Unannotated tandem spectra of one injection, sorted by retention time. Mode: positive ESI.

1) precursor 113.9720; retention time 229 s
Peak	m/z (Th)	rel_int
1	77.0377	100
2	72.9371	37
3	59.0739	28
4	89.0397	19
5	95.9914	15
6	106.1425	14
7	58.0635	13
8	73.9395	13
9	97.9712	9
10	83.0536	8
11	80.9768	7
12	90.0210	7
13	97.0366	7

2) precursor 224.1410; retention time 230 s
Peak	m/z (Th)	rel_int
1	165.0554	100
2	93.0706	38
3	121.0655	31
4	101.9508	13
5	166.0567	12
6	97.9699	12
7	79.0547	8
8	141.9600	8
9	122.0692	5
10	58.0640	4
11	119.0501	4
12	138.9707	4
13	182.9632	3
14	98.9709	3
15	137.9650	3
16	99.9708	3
17	91.0546	3
18	142.9733	3
19	141.9379	2
20	142.9560	2
21	94.0717	2
22	167.0719	2
23	179.0551	2
24	102.9284	1
25	178.1238	1
26	113.9652	1
27	163.0766	1
28	120.0523	1

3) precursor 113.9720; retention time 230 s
Peak	m/z (Th)	rel_int
1	77.0405	100
2	72.9369	70
3	72.9997	54
4	81.9973	31
5	74.0989	22
6	59.0725	20
7	95.0578	20
8	89.0391	14
9	91.0440	14
10	91.9946	9
11	82.9932	9
12	58.0654	9
13	58.0713	9

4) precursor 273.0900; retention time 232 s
Peak	m/z (Th)	rel_int
1	123.0448	100
2	195.9363	42
3	193.9294	41
4	147.0454	21
5	165.9390	19
6	152.9038	15
7	179.9352	14
8	124.0496	13
9	175.9204	13
10	150.9542	12
11	139.0390	10
12	255.0644	8
13	189.0547	8
14	163.0734	7
15	197.9362	7
16	234.9314	7
17	195.9526	6
18	194.9341	6
19	241.0832	6
20	231.0666	6
21	163.0363	6
22	148.9546	5
23	111.0083	5
24	227.0739	5
25	151.0407	4
26	256.0718	4
27	164.0756	4
28	125.0512	4

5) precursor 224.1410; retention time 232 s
Peak	m/z (Th)	rel_int
1	165.0557	100
2	121.0656	35
3	93.0706	27
4	97.9699	16
5	101.9503	12
6	79.0554	8
7	163.0727	8
8	141.9586	7
9	166.0571	6
10	182.9647	5
11	58.0655	5
12	119.0493	4
13	137.9624	3
14	60.0791	3
15	142.9782	3
16	122.0692	2
17	138.9754	2
18	142.9446	2
19	177.0895	2
20	95.0527	2
21	91.0539	2
22	139.9696	2
23	149.0566	2
24	98.9740	2
25	210.0725	2
26	107.0880	2
27	99.9674	1
28	167.0585	1

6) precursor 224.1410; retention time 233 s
Peak	m/z (Th)	rel_int
1	165.0550	100
2	163.0722	33
3	93.0707	33
4	121.0659	23
5	97.9696	19
6	101.9500	16
7	141.9584	8
8	79.0548	8
9	119.0499	7
10	166.0593	6
11	58.0645	4
12	182.9612	4
13	164.0755	4
14	91.0546	3
15	122.0663	3
16	142.9781	2
17	138.9738	2
18	77.0378	2
19	137.9667	2
20	167.0698	2
21	60.0802	2
22	60.0603	2
23	97.9467	2
24	141.9909	2
25	127.0727	1
26	109.1024	1
27	207.0863	1
28	99.9703	1

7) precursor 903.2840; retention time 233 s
Peak	m/z (Th)	rel_int
1	309.0967	100
2	287.0578	42
3	145.0511	25
4	291.0857	25
5	147.0453	23
6	163.0609	21
7	288.0561	9
8	147.0625	9
9	85.0305	8
10	129.0572	8
11	455.1508	7
12	310.0939	6
13	277.0899	6
14	273.0965	6
15	273.0713	5
16	165.0531	5
17	449.1048	4
18	292.0909	4
19	469.2050	4
20	139.0380	4
21	151.0369	4
22	133.0471	4
23	97.0313	4
24	255.0908	4
25	596.1526	4
26	389.1631	3
27	123.0421	3
28	179.0625	3

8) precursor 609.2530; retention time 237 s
Peak	m/z (Th)	rel_int
1	147.0456	100
2	303.0501	68
3	319.0437	58
4	131.0505	50
5	412.1456	31
6	177.0576	21
7	413.1452	20
8	561.2135	19
9	385.1263	18
10	167.0708	16
11	428.1377	16
12	291.0855	14
13	412.1676	12

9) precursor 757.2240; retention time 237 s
Peak	m/z (Th)	rel_int
1	147.0451	100
2	303.0507	58
3	309.0972	52
4	291.0838	16
5	304.0540	13
6	129.0564	11
7	287.0550	10
8	310.1031	10
9	148.0497	8
10	85.0288	7
11	165.0557	6
12	71.0482	4
13	147.0705	4
14	339.2585	3
15	139.0375	3
16	552.2218	3
17	165.0907	3
18	288.0559	3
19	465.1039	3
20	293.0960	2
21	417.1582	2
22	297.1215	2
23	314.0635	2
24	595.2167	2
25	611.1287	2
26	455.1545	2
27	647.2869	2
28	469.1528	2

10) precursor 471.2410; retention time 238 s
Peak	m/z (Th)	rel_int
1	333.0783	100
2	335.0947	50
3	334.0828	12
4	336.0953	8
5	139.0396	2

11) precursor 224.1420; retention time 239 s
Peak	m/z (Th)	rel_int
1	165.0555	100
2	93.0705	42
3	121.0664	36
4	101.9508	12
5	97.9686	12
6	79.0554	10
7	166.0590	9
8	141.9584	8
9	119.0471	7
10	58.0641	4
11	122.0717	4
12	182.9645	4
13	60.0791	3
14	142.9474	3
15	137.9631	2
16	103.0507	2
17	142.9808	2
18	94.0738	2
19	186.9636	2
20	167.0663	2
21	91.0554	2
22	113.9648	2
23	77.0401	1
24	91.9582	1
25	208.1655	1

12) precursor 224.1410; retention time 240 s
Peak	m/z (Th)	rel_int
1	165.0553	100
2	121.0654	39
3	93.0702	35
4	97.9697	16
5	101.9513	14
6	141.9593	12
7	79.0546	10
8	166.0587	8
9	141.9333	4
10	119.0499	4
11	167.0674	3
12	58.0650	3
13	137.9659	3
14	182.9624	3
15	208.1686	3
16	138.9716	3
17	91.0573	2
18	142.9767	2
19	94.0723	2
20	122.0637	1
21	60.0822	1
22	167.0575	1

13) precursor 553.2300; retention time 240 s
Peak	m/z (Th)	rel_int
1	139.0392	100
2	289.0696	76
3	247.1326	33
4	167.0711	21
5	265.1436	14
6	151.0398	13
7	163.0397	13
8	290.0713	9
9	209.0787	8
10	140.0420	7
11	205.0482	7
12	137.0620	6
13	205.1204	6
14	248.1334	5
15	173.1343	5
16	229.1254	5
17	211.1003	4
18	187.1139	4
19	219.1368	4
20	161.0591	4
21	168.0744	3
22	153.0916	3
23	333.0780	3
24	163.0806	3
25	409.1391	3
26	173.0913	3
27	220.1531	2
28	247.0607	2

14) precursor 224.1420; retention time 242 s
Peak	m/z (Th)	rel_int
1	165.0557	100
2	93.0714	39
3	121.0658	23
4	101.9513	15
5	97.9688	12
6	79.0558	9
7	166.0580	9
8	141.9597	5
9	182.9659	4
10	119.0480	4
11	107.0865	4
12	60.0832	3
13	167.0613	3
14	122.0704	3
15	163.1096	2
16	137.9621	2
17	97.9470	2
18	77.0418	2
19	58.0628	2
20	91.0521	2
21	163.1518	2
22	135.0851	2
23	163.0385	2
24	177.0712	1
25	205.1708	1
26	138.9735	1
27	113.0657	1
28	159.9472	1

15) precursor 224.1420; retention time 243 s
Peak	m/z (Th)	rel_int
1	165.0551	100
2	93.0700	34
3	121.0657	30
4	101.9504	15
5	166.0582	13
6	97.9694	9
7	141.9584	9
8	79.0541	8
9	137.9625	7
10	94.0714	6
11	163.1131	5
12	122.0682	3
13	119.0502	3
14	60.0801	3
15	91.0541	3
16	142.9741	3
17	182.9612	2
18	167.0739	2
19	207.1317	2
20	138.9673	2
21	92.0557	2
22	149.1122	2
23	149.0681	1
24	123.0811	1
25	125.0577	1
26	58.0647	1
27	165.0904	1
28	99.9712	1

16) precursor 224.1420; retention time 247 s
Peak	m/z (Th)	rel_int
1	165.0556	100
2	121.0659	27
3	93.0703	26
4	101.9517	15
5	97.9695	13
6	166.0590	11
7	79.0532	8
8	119.0494	5
9	141.9585	4
10	94.0752	4
11	58.0646	4
12	138.9678	3
13	141.9365	3
14	114.9478	3
15	137.9657	3
16	91.0547	3
17	182.9610	3
18	122.0685	2
19	142.9745	2
20	60.0821	2
21	97.9438	2
22	167.0729	2
23	128.9989	1
24	143.9534	1
25	99.9683	1
26	163.0787	1
27	138.9779	1
28	120.0535	1

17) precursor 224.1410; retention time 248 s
Peak	m/z (Th)	rel_int
1	165.0552	100
2	93.0707	30
3	121.0661	26
4	101.9507	16
5	97.9689	12
6	166.0578	10
7	79.0550	5
8	122.0690	5
9	58.0653	4
10	119.0510	4
11	94.0739	4
12	141.9359	3
13	91.0548	3
14	182.9602	2
15	142.9774	2
16	139.0418	2
17	138.9713	2
18	141.9603	2
19	99.9711	2
20	165.0771	2
21	183.9677	2
22	137.9651	2
23	167.0613	1
24	142.9571	1
25	102.9255	1
26	208.1691	1
27	167.0735	1
28	60.0803	1

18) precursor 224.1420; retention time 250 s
Peak	m/z (Th)	rel_int
1	165.0564	100
2	93.0707	28
3	121.0654	22
4	101.9502	16
5	166.0588	12
6	97.9689	9
7	79.0547	8
8	119.0499	5
9	60.0805	5
10	141.9371	4
11	137.9644	4
12	58.0663	4
13	122.0686	4
14	141.9612	4
15	167.0664	3
16	179.1220	3
17	91.0566	3
18	138.9733	3
19	163.0737	3
20	94.0715	3
21	142.9797	2
22	182.9645	2
23	143.9572	2
24	183.1398	2
25	98.9640	1
26	197.9316	1

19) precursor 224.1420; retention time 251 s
Peak	m/z (Th)	rel_int
1	165.0549	100
2	121.0651	33
3	93.0699	26
4	101.9503	16
5	97.9690	12
6	166.0578	9
7	79.0542	9
8	119.0490	8
9	141.9582	6
10	60.0803	5
11	122.0689	5
12	142.9764	4
13	58.0651	4
14	137.9666	4
15	182.9607	4
16	141.9357	3
17	94.0737	3
18	77.0379	2
19	113.9648	2
20	142.9544	1
21	140.9538	1
22	91.0545	1
23	95.0850	1
24	99.9680	1

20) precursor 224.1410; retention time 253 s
Peak	m/z (Th)	rel_int
1	165.0553	100
2	93.0700	34
3	121.0659	30
4	166.0587	14
5	101.9506	12
6	97.9686	11
7	137.9625	5
8	141.9579	5
9	58.0652	4
10	79.0579	4
11	142.9774	4
12	91.0539	3
13	77.0391	3
14	122.0697	2
15	119.0512	2
16	120.0516	2
17	141.9352	2
18	125.0991	2
19	79.0505	2
20	134.9741	2
21	94.0741	2
22	146.0415	2
23	163.1136	2
24	138.9728	2
25	179.1271	2
26	182.9614	1
27	167.0722	1

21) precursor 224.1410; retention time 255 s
Peak	m/z (Th)	rel_int
1	165.0552	100
2	121.0657	36
3	93.0708	28
4	101.9505	16
5	97.9698	15
6	79.0547	10
7	167.0635	9
8	166.0580	9
9	141.9603	7
10	142.9788	5
11	122.0684	4
12	60.0805	4
13	94.0757	4
14	91.0551	4
15	77.0398	3
16	138.9720	3
17	58.0651	3
18	141.9343	3
19	177.0590	3
20	119.0504	3
21	195.0531	3
22	137.9637	2
23	149.0585	2
24	81.0729	2
25	113.9661	2
26	136.9333	2
27	92.0577	2
28	120.0531	2

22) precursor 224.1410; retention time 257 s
Peak	m/z (Th)	rel_int
1	165.0550	100
2	93.0710	32
3	121.0656	28
4	101.9505	17
5	166.0599	15
6	97.9698	11
7	167.0690	9
8	79.0563	8
9	141.9590	7
10	141.9350	5
11	182.9631	4
12	58.0648	3
13	119.0506	3
14	95.0866	3
15	137.9613	3
16	138.9715	3
17	177.0484	3
18	122.0706	3
19	94.0680	3
20	177.0594	2
21	99.9698	2
22	79.0472	2
23	209.0881	2
24	81.0712	2
25	60.0817	2
26	113.9622	2
27	189.1667	2
28	187.1516	2

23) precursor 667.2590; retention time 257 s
Peak	m/z (Th)	rel_int
1	373.1219	100
2	303.0872	47
3	570.3998	42
4	440.1460	41
5	392.0910	36
6	652.3167	35
7	509.2523	35
8	566.3330	31
9	393.0199	30
10	207.1033	30
11	472.3578	30
12	571.2538	27
13	341.2165	26
14	619.4053	26
15	313.0580	26
16	513.1414	26
17	161.0943	25
18	288.0619	25
19	302.0662	24
20	525.1630	23
21	147.1207	22
22	564.2016	22
23	207.1751	22

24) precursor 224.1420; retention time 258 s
Peak	m/z (Th)	rel_int
1	165.0549	100
2	93.0703	29
3	121.0648	22
4	101.9510	14
5	166.0583	12
6	97.9697	11
7	79.0555	7
8	141.9601	5
9	58.0652	5
10	119.0496	4
11	182.9634	4
12	167.0597	3
13	167.0737	3
14	141.9340	2
15	122.0695	2
16	94.0748	2
17	138.9693	2
18	101.9654	2
19	142.9696	2
20	81.0688	2
21	163.1484	1
22	60.0815	1
23	147.1162	1
24	177.0521	1
25	121.1012	1
26	109.1015	1
27	183.9641	1
28	137.9657	1

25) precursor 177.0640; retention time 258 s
Peak	m/z (Th)	rel_int
1	98.9617	100
2	121.0640	72
3	133.0663	68
4	119.0498	29
5	147.0446	26
6	97.9917	21
7	96.9602	20
8	139.0015	19
9	98.9884	18
10	149.0216	18
11	118.0428	16
12	116.0093	15
13	117.9324	15
14	139.9693	12
15	134.0674	11
16	139.9886	11
17	148.0525	11
18	139.9589	11
19	56.9667	10
20	163.1138	10
21	134.9566	10
22	162.0366	10
23	137.9674	9
24	138.9639	9
25	135.0336	9
26	163.0373	8
27	136.9333	8
28	151.0809	8

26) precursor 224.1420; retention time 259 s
Peak	m/z (Th)	rel_int
1	165.0556	100
2	93.0700	29
3	121.0656	22
4	97.9689	11
5	101.9507	11
6	166.0576	10
7	79.0537	7
8	141.9587	6
9	119.0492	5
10	167.0702	5
11	94.0743	3
12	141.9369	3
13	164.0813	2
14	137.9649	2
15	177.0591	2
16	182.9592	2
17	142.9820	2
18	122.0662	2
19	60.0810	2
20	138.9690	2
21	91.0565	2
22	182.9706	2
23	142.9549	2
24	121.1058	1
25	58.0660	1
26	162.9292	1
27	149.0612	1
28	145.9323	1

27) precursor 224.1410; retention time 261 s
Peak	m/z (Th)	rel_int
1	165.0547	100
2	93.0703	29
3	121.0649	26
4	101.9501	13
5	166.0605	8
6	97.9681	8
7	79.0561	8
8	119.0502	6
9	58.0640	4
10	167.0603	4
11	141.9612	4
12	91.0534	4
13	182.9632	3
14	167.0757	3
15	177.0566	3
16	77.0390	3
17	94.0740	2
18	138.9709	2
19	137.9630	2
20	122.0663	2
21	142.9763	2
22	60.0805	2
23	153.9256	2
24	133.0995	1
25	163.1103	1
26	81.0695	1
27	153.9349	1
28	143.9624	1

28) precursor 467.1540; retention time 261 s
Peak	m/z (Th)	rel_int
1	163.0394	100
2	131.0497	65
3	319.0813	48
4	287.0909	17
5	164.0433	11
6	320.0846	7
7	132.0535	7
8	288.0984	3
9	321.0877	2
10	181.0487	2
11	165.0452	1

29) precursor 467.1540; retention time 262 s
Peak	m/z (Th)	rel_int
1	163.0397	100
2	131.0497	64
3	319.0809	49
4	287.0922	20
5	320.0848	12
6	164.0431	10
7	132.0536	9
8	288.0950	3
9	321.0816	2
10	165.0410	2
11	139.0385	2
12	145.0249	1

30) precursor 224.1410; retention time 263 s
Peak	m/z (Th)	rel_int
1	165.0555	100
2	93.0709	37
3	121.0657	27
4	101.9496	15
5	166.0596	14
6	97.9704	9
7	79.0555	6
8	141.9579	6
9	137.9643	5
10	167.0662	4
11	94.0745	4
12	119.0482	3
13	138.9703	3
14	60.0819	2
15	103.0555	2
16	142.9746	2
17	91.0532	2
18	182.9620	2
19	119.0011	2
20	58.0663	2
21	122.0656	1
22	122.0742	1
23	99.9696	1
24	142.9380	1

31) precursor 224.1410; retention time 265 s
Peak	m/z (Th)	rel_int
1	165.0553	100
2	93.0697	29
3	121.0662	27
4	101.9501	19
5	97.9685	10
6	166.0591	8
7	141.9616	5
8	167.0691	4
9	79.0547	4
10	142.9759	4
11	141.9338	3
12	58.0663	3
13	182.9664	3
14	137.9647	3
15	119.0499	2
16	91.0550	2
17	94.0754	2
18	149.0623	2
19	179.1233	2
20	60.0822	1
21	80.0543	1
22	77.0404	1
23	170.0837	1
24	122.0667	1
25	99.9705	1
26	164.0390	1

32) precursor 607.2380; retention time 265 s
Peak	m/z (Th)	rel_int
1	303.0432	100
2	421.1230	64
3	478.1532	63
4	511.1981	55
5	289.0683	49
6	275.1413	47
7	410.1140	46
8	577.2093	43
9	151.0742	41
10	510.1812	40
11	325.0794	39
12	287.0595	32
13	479.2236	30
14	466.1441	30
15	551.2737	28
16	595.9566	27
17	410.1301	26
18	153.0165	25
19	423.2342	25
20	451.2401	25
21	139.0418	24
22	148.0640	24
23	332.1564	23
24	459.1190	23
25	591.2119	22
26	239.1749	21
27	583.7983	21
28	196.9494	21

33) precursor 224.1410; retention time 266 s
Peak	m/z (Th)	rel_int
1	165.0558	100
2	93.0708	35
3	121.0653	22
4	97.9692	13
5	101.9502	11
6	166.0593	7
7	79.0553	6
8	141.9597	6
9	119.0479	4
10	122.0676	4
11	167.0698	3
12	60.0797	3
13	141.9357	2
14	91.0544	2
15	142.9750	2
16	137.9678	2
17	138.9707	2
18	94.0773	2
19	143.9592	2
20	58.0662	2
21	182.9606	2
22	99.9660	2
23	177.0539	1
24	167.0572	1
25	113.9633	1
26	149.0606	1
27	207.0295	1
28	102.9242	1

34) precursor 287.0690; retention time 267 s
Peak	m/z (Th)	rel_int
1	139.0394	100
2	249.0521	19
3	165.9141	18
4	205.0488	16
5	165.0212	15
6	123.0470	14
7	271.1888	12
8	81.0699	12
9	165.0540	12
10	167.1063	11
11	86.9380	11
12	137.0612	11
13	249.8625	11
14	161.0586	10
15	135.0533	9
16	246.9595	9
17	97.9946	8
18	250.0551	8
19	149.1226	8
20	163.0359	8
21	248.1668	8
22	257.1279	8
23	161.1408	8
24	121.0976	8
25	207.9116	8
26	273.1407	8
27	159.1111	8
28	118.0733	7

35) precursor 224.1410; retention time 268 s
Peak	m/z (Th)	rel_int
1	165.0555	100
2	93.0704	34
3	121.0661	30
4	101.9512	14
5	166.0584	9
6	97.9692	7
7	79.0549	5
8	58.0656	5
9	119.0457	5
10	122.0700	4
11	99.9685	3
12	91.0543	3
13	138.9723	3
14	137.9655	2
15	141.9620	2
16	60.0822	2
17	142.9775	2
18	177.0535	2
19	167.0759	2
20	97.9618	2
21	141.9378	2
22	81.0692	2
23	95.0851	2
24	100.1078	1
25	133.1044	1
26	144.9522	1
27	143.9483	1

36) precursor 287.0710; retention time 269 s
Peak	m/z (Th)	rel_int
1	139.0407	100
2	168.9166	19
3	163.0414	15
4	123.0475	15
5	249.0476	15
6	165.0540	13
7	108.9487	13
8	81.0705	12
9	205.0481	10
10	169.9132	10
11	245.1234	9
12	165.9082	9
13	170.9219	9
14	137.1324	9
15	147.0430	8
16	231.0599	8
17	159.1136	7
18	186.0767	7
19	165.9186	7
20	165.1606	7
21	271.0636	7
22	121.0272	6
23	273.2585	6
24	201.9581	6
25	179.0794	6
26	132.1132	6
27	206.9401	6
28	187.8680	5

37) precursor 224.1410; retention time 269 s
Peak	m/z (Th)	rel_int
1	165.0549	100
2	93.0701	31
3	121.0653	29
4	101.9505	17
5	166.0573	9
6	119.0492	7
7	79.0545	7
8	97.9701	7
9	142.9776	5
10	58.0657	4
11	167.0694	4
12	141.9587	4
13	91.0550	3
14	137.9604	3
15	94.0724	3
16	138.9709	2
17	141.9332	2
18	145.9544	2
19	199.0666	2
20	209.0746	2
21	97.9790	2
22	137.9708	2
23	98.9632	2
24	165.0873	2
25	122.0691	2
26	120.0573	1
27	177.0605	1

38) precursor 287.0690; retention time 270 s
Peak	m/z (Th)	rel_int
1	139.0402	100
2	119.9914	22
3	123.0463	21
4	249.8768	17
5	170.9124	17
6	165.0546	16
7	151.0381	14
8	249.0458	14
9	147.0447	14
10	267.9178	11
11	229.1531	10
12	204.9812	10
13	121.1055	9
14	95.0904	9
15	121.0286	9
16	205.0570	9
17	169.0498	8
18	123.1204	8
19	169.9100	8
20	201.0869	7
21	150.0371	7

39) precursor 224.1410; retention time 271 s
Peak	m/z (Th)	rel_int
1	165.0552	100
2	93.0706	31
3	121.0649	28
4	101.9499	14
5	97.9691	8
6	79.0563	8
7	166.0579	8
8	119.0495	6
9	167.0707	5
10	141.9603	4
11	91.0543	4
12	58.0657	3
13	137.9646	3
14	141.9367	3
15	60.0798	2
16	122.0680	2
17	132.0471	2
18	182.9627	2
19	142.9811	2
20	138.9688	2
21	94.0726	1
22	177.0537	1
23	98.9683	1
24	140.9633	1
25	95.0870	1
26	99.9675	1

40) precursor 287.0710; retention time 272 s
Peak	m/z (Th)	rel_int
1	139.0408	100
2	123.0458	45
3	95.0846	35
4	249.0473	32
5	168.9198	28
6	147.0447	27
7	137.1315	21
8	123.1222	20
9	273.2537	20
10	149.1319	19
11	207.0635	18
12	212.9419	17
13	121.1009	16
14	147.1190	16
15	242.0561	15
16	113.9875	15
17	165.0719	14
18	81.0717	14
19	271.1471	13
20	107.0883	13
21	165.9146	13
22	165.0556	13
23	135.1198	12
24	137.1419	12
25	205.0454	12
26	249.8794	11
27	254.2495	11
28	193.0897	10

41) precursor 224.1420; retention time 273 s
Peak	m/z (Th)	rel_int
1	165.0556	100
2	93.0704	36
3	121.0651	22
4	101.9502	19
5	166.0590	13
6	79.0544	10
7	141.9581	6
8	119.0477	5
9	141.9350	4
10	97.9679	4
11	91.0562	4
12	58.0639	4
13	122.0679	4
14	137.9661	4
15	138.9782	3
16	142.9785	3
17	167.0693	3
18	182.9643	2
19	94.0769	2
20	140.0089	2
21	140.9277	2
22	113.9639	2
23	77.0380	1
24	99.9707	1
25	143.9543	1
26	182.9082	1
27	80.0584	1
28	187.0062	1

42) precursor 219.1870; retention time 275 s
Peak	m/z (Th)	rel_int
1	203.1439	100
2	136.9316	44
3	204.1466	15
4	178.1241	11
5	121.1025	9
6	118.9202	8
7	163.0399	8
8	161.1290	7
9	205.1559	6
10	119.0460	5
11	134.9570	4
12	95.0862	4
13	93.0724	4

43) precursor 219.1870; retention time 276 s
Peak	m/z (Th)	rel_int
1	136.9323	100
2	203.1437	48
3	119.0492	22
4	178.1237	19
5	134.9560	15
6	204.1494	15
7	118.9200	12
8	121.1045	10
9	177.9588	8
10	163.0386	8
11	91.0547	5
12	58.0675	5
13	149.0941	5
14	201.1606	4
15	143.0694	4
16	101.9501	4
17	126.0447	3
18	132.9385	3
19	189.0979	3
20	163.1430	3
21	109.1025	3
22	164.0397	3
23	133.1048	3
24	163.1549	3
25	142.0632	3
26	118.0398	3
27	84.9598	3
28	163.0864	3

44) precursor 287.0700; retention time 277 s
Peak	m/z (Th)	rel_int
1	139.0397	100
2	123.0443	34
3	249.0468	20
4	165.9142	19
5	259.0594	14
6	145.0997	14
7	273.1873	13
8	153.0210	13
9	137.0534	13
10	140.0407	11
11	258.0583	11
12	147.0476	10
13	169.0459	10
14	168.9198	10
15	163.0415	10
16	175.1164	9
17	249.0591	9
18	95.0834	9
19	147.0853	9
20	93.0705	8
21	207.0768	8
22	221.1235	8
23	205.0485	8
24	165.0206	7
25	241.0478	7
26	180.0801	7
27	137.1409	7
28	170.9165	7

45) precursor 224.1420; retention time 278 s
Peak	m/z (Th)	rel_int
1	165.0556	100
2	121.0646	35
3	93.0697	28
4	101.9498	20
5	97.9691	13
6	166.0582	11
7	141.9583	7
8	119.0492	7
9	79.0549	6
10	94.0742	6
11	58.0657	5
12	99.9698	4
13	122.0696	3
14	142.9771	3
15	141.9326	3
16	138.9703	3
17	137.9633	3
18	91.0552	2
19	136.9323	2
20	100.0704	2
21	60.0784	2
22	103.0558	1
23	147.0403	1
24	95.0837	1
25	182.9626	1
26	158.9603	1
27	113.9621	1

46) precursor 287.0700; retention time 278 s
Peak	m/z (Th)	rel_int
1	139.0395	100
2	207.0794	45
3	125.0030	41
4	123.0443	37
5	249.0460	25
6	205.0517	19
7	165.9123	16
8	165.0557	14
9	163.0385	14
10	147.0478	13
11	151.0412	13
12	275.1814	12
13	140.0461	11
14	249.8757	11
15	209.0719	10
16	268.2032	9
17	168.9196	8
18	135.0799	8
19	170.9116	8
20	227.1288	7
21	238.0671	7
22	179.0729	6
23	270.1469	6
24	285.1155	6
25	176.9383	6
26	179.0338	6
27	243.1210	6
28	199.8938	6

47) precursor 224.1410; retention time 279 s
Peak	m/z (Th)	rel_int
1	165.0550	100
2	93.0705	31
3	121.0658	27
4	101.9504	13
5	97.9698	7
6	166.0604	6
7	79.0540	5
8	94.0748	5
9	119.0493	4
10	58.0645	4
11	122.0696	3
12	142.9769	3
13	141.9321	3
14	138.9737	2
15	60.0823	2
16	141.9594	2
17	91.0500	2
18	182.9640	1
19	137.0597	1
20	137.9647	1
21	139.9989	1
22	91.0573	1

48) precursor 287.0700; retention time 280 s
Peak	m/z (Th)	rel_int
1	139.0390	100
2	131.0491	20
3	163.0407	19
4	249.8701	18
5	123.0456	18
6	249.0502	16
7	165.9150	14
8	163.0731	12
9	205.0475	11
10	231.1730	10
11	147.0462	10
12	179.0649	9
13	168.9190	9
14	212.9421	8
15	227.0971	8
16	140.0351	8
17	269.1314	8
18	244.9892	6
19	125.0004	6
20	210.1126	6
21	170.9178	6
22	198.1240	6
23	250.0521	6
24	143.0974	6
25	151.0352	6
26	271.0619	6
27	165.0542	6
28	247.0581	5

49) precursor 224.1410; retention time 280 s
Peak	m/z (Th)	rel_int
1	165.0553	100
2	121.0658	36
3	93.0703	36
4	208.1707	34
5	180.1760	27
6	101.9504	22
7	163.1486	15
8	79.0540	13
9	166.0594	10
10	81.0697	9
11	83.0855	8
12	97.9692	7
13	181.1598	7
14	95.0850	6
15	209.1774	5
16	121.1027	5
17	141.9591	5
18	198.1842	4
19	124.1135	4
20	173.1318	4
21	209.1533	4
22	97.1018	3
23	107.0880	3
24	60.0802	3
25	137.9664	3
26	141.9367	3
27	156.1719	3
28	119.0516	3

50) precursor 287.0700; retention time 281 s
Peak	m/z (Th)	rel_int
1	139.0386	100
2	123.0439	42
3	163.0735	32
4	249.0485	21
5	250.2027	18
6	138.1705	16
7	131.0473	15
8	147.0440	14
9	168.9191	14
10	273.0787	12
11	227.1814	11
12	245.0727	11
13	271.0644	11
14	237.0964	10
15	226.2208	10
16	249.8739	9
17	194.7890	9
18	170.9097	9
19	157.1115	9
20	167.9093	9
21	165.9170	9
22	269.1247	8
23	95.0854	8
24	179.0717	8
25	231.2120	8
26	159.1154	8
27	270.2383	8
28	137.0549	8

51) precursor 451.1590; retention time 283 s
Peak	m/z (Th)	rel_int
1	147.0450	100
2	131.0499	59
3	303.0868	38
4	287.0930	10
5	413.2119	9
6	304.0901	8
7	148.0487	6
8	132.0542	5
9	451.1620	4
10	288.0980	3
11	413.2684	2
12	165.0505	2
13	414.2167	1
14	91.0561	1

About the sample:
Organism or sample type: Camellia sinensis
Run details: material: green tea
Study: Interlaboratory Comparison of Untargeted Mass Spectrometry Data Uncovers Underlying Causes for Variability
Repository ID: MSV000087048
